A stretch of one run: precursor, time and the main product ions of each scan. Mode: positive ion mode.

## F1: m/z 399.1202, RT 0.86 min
m/e height
139.049 4
140.041 6
267.073 4
305.052 9
307.065 4
335.063 16
337.080 9
367.090 100
368.092 15
399.118 32

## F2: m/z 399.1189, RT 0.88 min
m/e height
115.929 3
133.943 5
245.930 3
305.052 11
306.055 3
307.065 5
335.062 18
336.066 6
337.075 5
353.081 3
367.092 100
368.098 16
385.102 3
399.118 39

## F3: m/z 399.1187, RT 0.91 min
m/e height
130.971 3
140.040 5
225.058 3
305.052 8
307.070 3
335.064 18
336.068 6
337.077 4
367.091 100
368.095 31
369.105 4
399.118 42

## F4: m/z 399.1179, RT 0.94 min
m/e height
84.924 3
115.930 4
305.054 6
307.065 6
335.061 11
337.081 5
338.082 3
367.091 100
368.093 13
397.198 3
399.119 41

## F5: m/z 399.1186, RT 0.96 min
m/e height
115.927 3
140.039 4
149.035 3
305.050 11
331.945 4
335.062 14
337.079 6
367.091 100
368.092 18
385.099 3
399.118 38

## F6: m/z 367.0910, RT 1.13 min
m/e height
305.054 12
335.061 10
367.091 100

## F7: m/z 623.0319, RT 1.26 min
m/e height
289.930 6
331.943 10
351.950 8
393.963 20
413.970 14
415.967 12
455.982 17
457.979 6
475.990 21
477.985 32
540.003 82
541.008 10
558.015 28
623.032 100

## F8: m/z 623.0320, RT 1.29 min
m/e height
289.930 8
331.943 12
351.950 8
393.963 22
413.970 15
415.965 14
455.982 19
457.979 6
475.990 23
477.985 38
540.004 98
541.008 10
558.016 32
623.032 100

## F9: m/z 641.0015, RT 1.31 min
m/e height
297.084 33
297.119 44
602.024 100

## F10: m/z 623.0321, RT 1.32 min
m/e height
289.930 6
331.943 11
351.950 8
393.963 20
413.971 12
415.966 14
455.983 18
457.979 6
475.989 21
477.985 33
540.004 83
541.006 10
558.015 27
623.032 100

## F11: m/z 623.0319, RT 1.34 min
m/e height
289.929 6
331.942 11
351.951 7
393.962 19
413.970 11
415.966 11
455.982 17
457.979 5
475.989 19
477.984 33
540.003 87
541.007 10
558.015 28
623.031 100

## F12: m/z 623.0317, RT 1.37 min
m/e height
289.931 5
331.943 11
351.949 9
393.963 21
413.970 12
415.966 12
455.983 17
457.978 5
475.988 22
477.985 35
540.004 83
541.007 10
558.014 27
623.032 100

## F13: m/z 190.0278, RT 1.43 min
m/e height
89.003 4
116.019 31
117.021 3
144.018 23
145.017 3
162.031 100
163.039 6

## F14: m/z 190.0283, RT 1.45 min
m/e height
89.003 7
90.007 2
116.019 33
117.022 4
129.015 1
134.033 1
144.018 40
145.021 3
162.030 100
163.035 8
190.025 1

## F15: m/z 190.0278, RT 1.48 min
m/e height
89.003 9
116.018 37
117.022 2
134.032 2
144.017 35
145.021 3
162.030 100
163.034 8

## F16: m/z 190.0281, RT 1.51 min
m/e height
89.003 10
116.019 30
117.021 2
134.033 2
144.017 40
145.019 4
162.030 100
163.033 9

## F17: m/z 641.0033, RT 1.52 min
m/e height
582.023 19
602.024 100

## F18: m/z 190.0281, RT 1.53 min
m/e height
89.004 9
90.006 1
116.019 29
117.023 3
134.031 2
144.017 34
145.021 3
162.030 100
163.033 8
190.028 1

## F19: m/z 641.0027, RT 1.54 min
m/e height
602.023 100
640.997 21

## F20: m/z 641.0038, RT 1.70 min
m/e height
602.017 100
603.022 19
622.031 27

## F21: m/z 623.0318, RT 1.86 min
m/e height
289.930 6
331.942 11
351.950 6
393.963 19
413.969 11
415.966 13
455.981 18
457.977 6
475.989 19
477.985 36
540.004 86
541.005 10
558.016 29
623.032 100

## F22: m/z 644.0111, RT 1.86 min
m/e height
327.481 6
602.024 26
644.009 100

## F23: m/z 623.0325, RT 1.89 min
m/e height
289.929 7
331.942 12
351.951 7
393.963 23
413.969 12
415.966 12
455.983 20
457.979 6
475.989 21
477.985 33
540.004 87
541.006 10
558.015 27
623.032 100

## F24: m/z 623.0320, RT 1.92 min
m/e height
289.931 7
331.942 12
351.950 7
393.962 20
413.970 14
415.965 14
455.982 17
457.978 6
475.989 20
477.985 35
540.003 90
541.006 10
558.015 28
623.031 100

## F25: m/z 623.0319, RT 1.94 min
m/e height
289.930 7
331.943 13
351.948 7
393.963 22
413.970 13
415.967 12
455.982 18
457.978 6
475.989 21
477.985 38
540.004 90
541.008 11
558.015 31
623.031 100

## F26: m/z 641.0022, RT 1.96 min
m/e height
602.021 100
603.029 18

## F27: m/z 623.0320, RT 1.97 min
m/e height
289.931 6
331.942 11
351.950 9
393.962 19
413.970 14
415.965 12
455.982 17
457.978 5
475.989 18
477.985 36
540.003 87
541.007 10
558.014 29
623.032 100

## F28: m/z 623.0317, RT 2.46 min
m/e height
289.930 6
331.943 10
351.951 8
393.962 20
413.971 12
415.964 13
455.982 18
457.978 5
475.990 20
477.985 35
540.004 92
541.006 10
558.015 29
623.031 100

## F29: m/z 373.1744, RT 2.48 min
m/e height
119.055 5
149.034 10
195.113 16
201.016 40
202.022 6
203.032 56
204.035 5
211.110 5
247.919 5
371.161 16
373.174 100

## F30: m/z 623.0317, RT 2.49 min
m/e height
289.929 6
331.943 12
351.951 8
393.962 21
413.970 16
415.966 12
455.982 19
457.980 5
475.989 21
477.984 35
540.003 95
541.006 11
558.015 32
623.031 100

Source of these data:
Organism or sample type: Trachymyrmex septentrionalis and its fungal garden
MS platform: impact HD
Extract: dichloromethane:methanol 2:1
Latitude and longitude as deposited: 34.59 N, 78.45 W
Material: fungus garden
Study: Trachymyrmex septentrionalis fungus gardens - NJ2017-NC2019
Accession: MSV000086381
